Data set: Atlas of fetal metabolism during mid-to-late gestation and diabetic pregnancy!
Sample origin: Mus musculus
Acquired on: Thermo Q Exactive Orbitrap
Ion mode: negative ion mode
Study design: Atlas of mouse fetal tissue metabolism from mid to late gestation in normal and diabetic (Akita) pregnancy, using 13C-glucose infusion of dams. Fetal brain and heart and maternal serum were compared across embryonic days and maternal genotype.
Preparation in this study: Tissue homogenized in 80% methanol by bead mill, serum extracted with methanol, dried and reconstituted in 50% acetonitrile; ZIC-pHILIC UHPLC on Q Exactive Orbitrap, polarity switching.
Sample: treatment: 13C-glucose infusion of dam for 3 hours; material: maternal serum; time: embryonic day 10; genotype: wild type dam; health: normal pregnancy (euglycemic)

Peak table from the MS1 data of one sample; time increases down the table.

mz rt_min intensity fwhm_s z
94.9914 12.27 1.1e5 41 -
204.0880 12.27 1.4e4 34 -
379.0410 12.27 1.1e4 30 -
182.9269 12.32 2.0e4 31 -
184.9938 12.32 1.3e4 30 -
123.9005 12.32 1.0e4 234 -
182.9348 12.38 1.3e5 57 -
341.1903 12.38 1.0e5 20 1
172.9898 12.38 3.3e4 31 -
363.1725 12.38 2.6e4 17 -
357.1553 12.38 1.9e4 20 -
182.9799 12.44 3.6e4 27 -
341.1780 12.44 2.2e4 17 -
319.2087 12.44 1.3e4 20 -
184.9774 12.44 1.1e4 13 -
397.1473 12.44 1.0e4 14 -
182.9549 12.49 1.0e5 208 -
173.1267 12.49 6.4e4 24 -
173.0940 12.49 4.6e4 20 -
315.0438 12.49 2.8e4 37 -
173.1092 12.49 2.7e4 37 -
173.0916 12.49 1.5e4 24 -
173.1178 12.49 1.4e4 30 -
309.0270 12.49 1.0e4 27 -
369.1963 12.55 3.6e5 24 1
347.2146 12.55 3.1e5 24 1
521.3253 12.55 1.5e5 17 1
271.0804 12.55 1.1e5 34 1
213.0830 12.55 9.8e4 31 1
293.0622 12.55 8.9e4 34 -
384.1908 12.55 7.3e4 34 1
391.1784 12.55 6.6e4 27 -
279.0676 12.55 6.4e4 37 1
445.1915 12.55 4.9e4 24 -
211.0589 12.55 4.8e4 34 -
156.0763 12.55 4.7e4 27 -
373.0644 12.55 4.6e4 34 -
369.1842 12.55 4.6e4 20 -
543.3092 12.55 4.2e4 17 -
138.9860 12.55 3.9e4 124 -
467.1734 12.55 3.3e4 20 -
355.0541 12.55 2.9e4 34 -
362.1465 12.55 2.8e4 37 -
385.1597 12.55 2.6e4 20 -
565.2915 12.55 2.2e4 20 -
385.1716 12.55 2.0e4 20 -
695.4368 12.55 1.9e4 14 -
319.0473 12.55 1.8e4 37 -
295.0414 12.55 1.6e4 31 -
329.0702 12.55 1.6e4 27 -
558.3012 12.55 1.5e4 20 -
485.0241 12.55 1.5e4 31 -
489.1557 12.55 1.5e4 17 -
619.3017 12.55 1.4e4 14 -
222.0833 12.55 1.4e4 23 -
372.0682 12.55 1.2e4 23 -
395.0461 12.55 1.2e4 30 -
176.1132 12.55 1.2e4 23 -
321.0837 12.55 1.0e4 17 -
235.0777 12.61 1.1e5 37 1
174.1005 12.61 1.0e5 27 1
182.9560 12.61 1.0e5 97 -
229.0606 12.61 9.5e4 31 1
257.0857 12.61 7.4e4 31 -
178.0584 12.61 7.0e4 34 -
173.1295 12.61 6.2e4 20 -
173.0801 12.61 5.7e4 24 -
173.0952 12.61 5.5e4 27 -
173.0967 12.61 5.2e4 23 -
173.1107 12.61 4.7e4 27 -
295.0324 12.61 4.6e4 34 -
173.1625 12.61 4.0e4 27 -
451.0414 12.61 3.1e4 34 -
391.1657 12.61 3.0e4 20 -
251.0931 12.61 2.8e4 31 -
455.0127 12.61 2.0e4 34 -
377.0358 12.61 1.9e4 34 -
335.0249 12.61 1.8e4 37 -
173.0715 12.61 1.8e4 27 -
475.1611 12.61 1.6e4 20 -
407.1414 12.61 1.6e4 23 -
407.0471 12.61 1.5e4 34 -
293.0498 12.61 1.3e4 27 -
580.2834 12.61 1.1e4 14 -
122.0232 12.61 1.1e4 304 -
126.0545 12.61 1.0e4 244 -
417.0284 12.61 1.0e4 27 -
253.0757 12.66 4.9e4 34 -
301.0495 12.66 4.0e4 41 -
251.0518 12.66 1.4e4 30 -
273.0598 12.66 1.2e4 23 -
187.0960 12.66 1.2e4 318 -
476.9945 12.66 1.2e4 34 -
354.7174 12.72 1.1e4 14 -
200.9497 12.72 1.0e4 86 -
887.3031 12.77 1.3e5 20 2
182.8987 12.77 7.9e4 44 -
354.3166 12.77 2.5e4 20 -
591.1992 12.77 2.2e4 27 3
443.1476 12.77 2.1e4 20 -
104.9985 12.77 1.9e4 152 -
354.5174 12.77 1.8e4 20 -
173.1336 12.77 1.1e4 23 -
898.7937 12.77 1.1e4 14 -
183.0304 12.83 6.1e4 51 -
184.9515 12.83 2.8e4 118 -
443.3981 12.83 1.7e4 17 -
380.9041 12.83 1.5e4 124 -
184.9341 12.89 3.3e4 37 -
164.9824 12.89 2.7e4 103 -
242.9602 12.89 1.8e4 93 -
160.9681 12.89 1.6e4 134 -
94.9696 12.89 1.5e4 37 -
302.9269 12.89 1.4e4 102 -
182.9376 12.94 1.0e5 41 -
197.9565 12.94 3.8e4 127 -
383.2122 12.94 1.0e4 14 -
187.1186 13.00 4.2e5 25 1
112.9357 13.00 1.5e5 17 -
198.9529 13.00 1.4e5 159 -
276.9308 13.00 7.9e4 162 -
209.1006 13.00 5.7e4 28 -
317.8726 13.00 1.8e4 24 -
254.9111 13.00 1.1e4 122 -
184.9712 13.00 1.1e4 28 -
307.0783 13.00 1.0e4 24 -
182.9907 13.06 1.2e5 51 -
123.9449 13.06 4.2e4 24 -
184.9872 13.06 3.6e4 31 -
143.9140 13.06 2.2e4 31 -
259.9197 13.06 1.6e4 166 -
249.0936 13.06 1.1e4 24 -
256.9438 13.06 1.1e4 84 -
285.0959 13.06 1.0e4 21 -
227.0988 13.06 1.0e4 21 -
198.9656 13.06 1.0e4 127 -
117.0392 13.06 1.0e4 227 -
182.9985 13.11 2.5e4 28 -
199.9524 13.11 1.7e4 152 -
163.9860 13.11 1.4e4 97 -
316.9104 13.11 1.2e4 80 -
94.9914 13.18 1.8e5 55 -
220.9350 13.18 6.7e4 146 -
182.9465 13.18 2.7e4 63 -
257.9237 13.18 2.3e4 162 -
275.9342 13.18 2.3e4 142 -
297.9160 13.18 2.1e4 126 -
114.9325 13.18 1.1e4 152 -
213.1847 13.18 9.8e3 307 -
183.0278 13.24 1.0e5 135 -
298.9124 13.24 8.7e4 119 1
258.9200 13.24 8.5e4 173 -
336.8971 13.24 4.3e4 170 1
182.9806 13.24 2.9e4 35 -
219.9387 13.24 1.9e4 135 -
260.9282 13.24 1.9e4 80 -
277.9303 13.24 1.4e4 187 -
260.9168 13.24 1.1e4 69 -
398.8710 13.29 1.3e4 141 -
319.8978 13.29 1.2e4 137 -
278.9268 13.29 1.1e4 149 -
264.9426 13.29 9.7e3 52 -
182.9353 13.35 1.2e5 63 -
182.8982 13.35 8.0e4 17 -
254.9806 13.35 6.7e4 21 -
180.9508 13.35 1.4e4 217 -
286.0121 13.35 1.2e4 176 -
182.9953 13.41 2.6e4 84 -
196.9273 13.41 1.7e4 176 -
360.8866 13.41 1.2e4 190 -
76.9898 13.41 1.2e4 227 -
320.8946 13.47 3.5e4 101 -
192.9181 13.47 2.3e4 190 -
152.9255 13.47 2.1e4 179 -
358.8791 13.47 1.6e4 119 -
136.9480 13.53 2.6e4 176 -
185.0251 13.64 2.3e4 32 -
335.9008 13.70 1.2e4 153 -
169.0858 13.70 1.1e4 35 -
278.8705 13.70 1.0e4 21 -
182.8962 13.76 1.0e5 35 -
118.9407 13.76 6.1e4 28 -
182.9304 13.76 4.5e4 21 -
182.9972 13.76 3.3e4 28 -
809.2527 13.76 2.3e4 25 2
378.8417 13.76 1.8e4 21 -
300.8525 13.76 1.5e4 21 -
276.8465 13.76 1.3e4 25 -
240.8950 13.76 1.1e4 21 -
260.8728 13.82 1.3e5 28 -
282.8547 13.82 3.8e4 28 -
184.8938 13.82 3.3e4 21 -
182.9787 13.82 2.7e4 42 -
138.9307 13.82 1.5e4 21 -
411.0883 13.82 1.3e4 116 -
471.9597 13.82 1.3e4 21 -
358.8490 13.82 1.2e4 28 -
146.9194 13.82 1.0e4 14 -
94.9688 13.88 1.7e4 25 -
358.8365 13.94 3.1e4 35 -
318.8568 14.00 4.4e5 28 -
158.9239 14.00 1.2e5 28 -
340.8385 14.00 1.0e5 28 -
362.8207 14.00 3.3e4 28 -
178.9138 14.00 2.2e4 28 -
380.8186 14.00 1.7e4 32 -
186.9030 14.00 1.6e4 21 -
484.8778 14.00 1.2e4 85 -
270.0070 14.00 1.2e4 21 -
320.8611 14.00 1.2e4 21 -
183.0295 14.05 9.6e4 78 -
135.9435 14.05 4.2e4 413 -
185.0276 14.05 3.2e4 88 -
388.8904 14.05 1.2e4 124 -
94.9915 14.12 2.7e5 57 -
184.9882 14.12 3.6e4 57 -
268.0702 14.12 2.2e4 176 -
208.9335 14.23 1.3e4 131 -
408.8991 14.23 1.1e4 109 -
215.0460 14.23 1.0e4 183 -
182.9263 14.29 1.5e4 92 -
398.8227 14.35 5.8e4 35 -
209.8917 14.35 1.7e4 32 -
438.8021 14.35 1.0e4 32 -
182.9370 14.41 1.0e5 28 -
232.9235 14.41 5.7e4 134 -
184.9523 14.41 2.8e4 109 -
194.9388 14.41 2.5e4 183 -
132.9827 14.41 2.0e4 169 -
150.9365 14.41 1.6e4 176 -
305.9932 14.41 1.3e4 173 -
94.9755 14.41 9.6e3 35 -
420.8048 14.47 1.1e4 24 -
198.9075 14.47 1.0e4 28 -
95.0035 14.53 1.7e4 92 -
266.0096 14.53 9.9e3 145 -
297.1519 14.53 9.8e3 207 -
183.0267 14.58 6.2e4 21 -
184.9515 14.58 2.5e4 85 -
182.8958 14.64 7.2e4 28 -
154.9458 14.64 6.8e4 163 -
182.9455 14.64 3.9e4 11 -
236.9204 14.64 9.9e3 176 -
250.0357 14.70 6.2e4 194 -
173.9561 14.70 5.6e4 159 1
174.9533 14.70 3.6e4 166 -
182.9788 14.70 3.4e4 28 -
311.1677 14.76 2.2e4 311 -
94.9691 14.76 1.9e4 74 -
172.9159 14.76 1.8e4 176 -
212.9493 14.76 1.6e4 127 -
174.9398 14.76 1.2e4 155 -
94.9915 14.82 3.7e5 49 -
406.9008 14.82 1.1e5 117 1
134.9594 14.82 4.7e4 211 -
182.9299 14.82 4.3e4 57 -
139.0055 14.82 1.1e4 247 -
182.9971 14.88 2.6e4 25 -
430.8717 14.88 1.2e4 99 -
75.9931 14.88 1.0e4 194 -
206.0455 14.94 6.8e4 201 -
170.9955 14.94 6.5e4 265 -
214.9325 14.94 1.8e4 170 -
152.9697 14.94 1.4e4 169 -
258.8907 14.94 1.3e4 187 -
272.9158 14.94 1.1e4 124 -
182.8970 15.00 9.1e4 57 -
182.9376 15.00 8.9e4 18 -
372.8749 15.00 1.8e4 117 -
290.0157 15.00 1.1e4 166 -
173.9686 15.00 9.9e3 134 -
235.9524 15.06 2.8e4 117 -
74.0232 15.06 2.5e4 331 -
190.9176 15.06 1.3e4 172 -
156.9382 15.06 1.3e4 176 -
328.9238 15.11 1.9e5 138 1
74.9923 15.11 6.4e4 245 -
184.9321 15.11 3.9e4 130 -
414.8436 15.11 2.8e4 117 -
232.9359 15.11 1.2e4 145 -
276.9252 15.11 1.1e4 57 -
408.8888 15.11 9.8e3 131 -
128.9953 15.17 3.3e5 85 -
250.9467 15.17 2.2e5 145 -
392.8621 15.17 3.4e4 120 1
158.9745 15.17 2.4e4 200 -
388.8525 15.17 1.5e4 95 -
172.9753 15.17 1.3e4 176 -
332.8952 15.23 4.1e4 117 -
148.9603 15.23 2.9e4 162 -
348.8598 15.23 1.4e4 102 -
270.8919 15.23 1.3e4 106 -
168.9474 15.23 1.3e4 162 -
330.8585 15.23 1.0e4 106 -
172.9689 15.29 2.0e5 152 -
182.9454 15.29 3.8e4 25 -
176.9407 15.29 3.4e4 194 -
188.9532 15.29 1.7e4 173 -
255.9176 15.29 1.6e4 92 -
152.9820 15.29 1.4e4 145 -
184.9419 15.29 1.2e4 18 -
292.9153 15.29 1.0e4 92 -
314.8849 15.35 9.4e4 124 1
252.9430 15.35 1.9e4 127 -
232.9485 15.35 1.1e4 102 -
156.9416 15.41 1.8e5 190 -
183.0272 15.41 1.1e5 21 -
154.9582 15.41 4.8e4 145 -
251.9461 15.41 2.3e4 120 -
436.8246 15.41 1.5e4 88 -
416.8317 15.41 1.4e4 102 -
350.8932 15.41 1.1e4 134 -
394.8584 15.41 1.0e4 95 -
114.9501 15.47 2.3e4 314 -
95.0037 15.47 1.9e4 92 -
154.9707 15.47 1.9e4 99 -
165.9418 15.47 1.4e4 176 -
198.9482 15.47 1.3e4 145 -
182.8990 15.53 5.0e4 21 -
182.9955 15.53 3.2e4 29 -
234.9314 15.53 1.8e4 113 -
256.8896 15.53 1.6e4 159 -
184.8951 15.53 1.6e4 36 -
169.0858 15.53 1.1e4 106 -
254.9181 15.59 1.5e5 124 -
140.9640 15.59 1.2e5 194 1
183.0300 15.59 6.9e4 21 -
280.9035 15.59 2.7e4 194 -
189.9573 15.59 1.6e4 113 -
320.8895 15.59 1.6e4 42 -
256.9150 15.59 1.2e4 110 -
184.9934 15.59 1.1e4 32 -
280.8722 15.59 1.1e4 57 -
194.9510 15.65 9.9e4 102 -
238.8905 15.65 1.6e4 39 -
238.9475 15.65 1.3e4 162 -
156.9535 15.65 1.2e4 162 -
174.9166 15.65 1.1e4 180 -
316.0436 15.65 9.7e3 162 -
128.9953 15.71 3.1e5 18 -
336.8669 15.71 3.5e4 106 -
290.0283 15.71 3.3e4 130 -
520.8070 15.71 1.7e4 50 -
222.9138 15.76 1.4e5 117 -
354.8774 15.76 6.0e4 95 -
498.8259 15.76 1.2e4 88 -
94.9821 15.76 1.1e4 78 -
192.9746 15.76 1.1e4 81 -
231.9140 15.76 1.0e4 53 -
158.9425 15.82 4.6e4 197 -
376.8591 15.82 4.2e4 57 1
288.8941 15.82 2.5e4 127 -
272.0178 15.82 2.4e4 124 -
248.9266 15.82 1.6e4 53 -
254.9303 15.82 1.2e4 74 -
180.9568 15.88 1.0e5 170 1
294.9105 15.88 3.6e4 64 -
276.9004 15.88 2.6e4 67 -
260.9223 15.88 2.1e4 28 -
344.8517 15.88 1.3e4 53 -
224.9466 15.88 1.2e4 173 -
346.8757 15.88 1.2e4 46 -
156.9504 15.88 1.2e4 117 -
420.8491 15.88 1.1e4 50 -
118.0075 15.88 1.1e4 162 -
94.9915 15.94 4.8e5 92 -
224.9144 15.94 5.3e4 74 -
234.9437 15.94 3.8e4 42 -
460.8413 15.94 2.2e4 35 -
182.9811 15.94 2.0e4 35 -
332.8723 15.94 1.7e4 21 -
300.9027 15.94 1.4e4 120 -
194.9632 15.94 1.2e4 60 -
227.9147 15.94 1.1e4 39 -
246.9288 16.00 1.1e5 53 1
312.9007 16.00 5.7e4 39 -
262.9070 16.00 5.4e4 42 -
312.0101 16.00 5.0e4 46 -
377.9815 16.00 3.5e4 35 -
306.8962 16.00 3.5e4 49 -
288.8856 16.00 3.3e4 32 -
426.8539 16.00 2.5e4 21 -
182.9787 16.00 2.3e4 25 -
316.8918 16.00 1.8e4 35 -
310.8765 16.06 1.0e5 28 -
328.8778 16.06 9.0e4 35 -
350.8688 16.06 7.7e4 21 -
394.8486 16.06 6.4e4 18 -
352.8927 16.06 4.0e4 28 -
434.8408 16.06 3.6e4 24 -
421.8484 16.06 3.6e4 11 -
418.8643 16.06 3.6e4 18 -
300.9155 16.06 3.5e4 28 -
368.8669 16.06 3.5e4 11 -
370.8710 16.06 3.3e4 18 -
378.8719 16.06 3.2e4 18 -
448.8351 16.06 2.9e4 14 -
239.9283 16.06 2.6e4 18 -
482.8244 16.06 2.6e4 24 -
330.8793 16.06 2.5e4 18 -
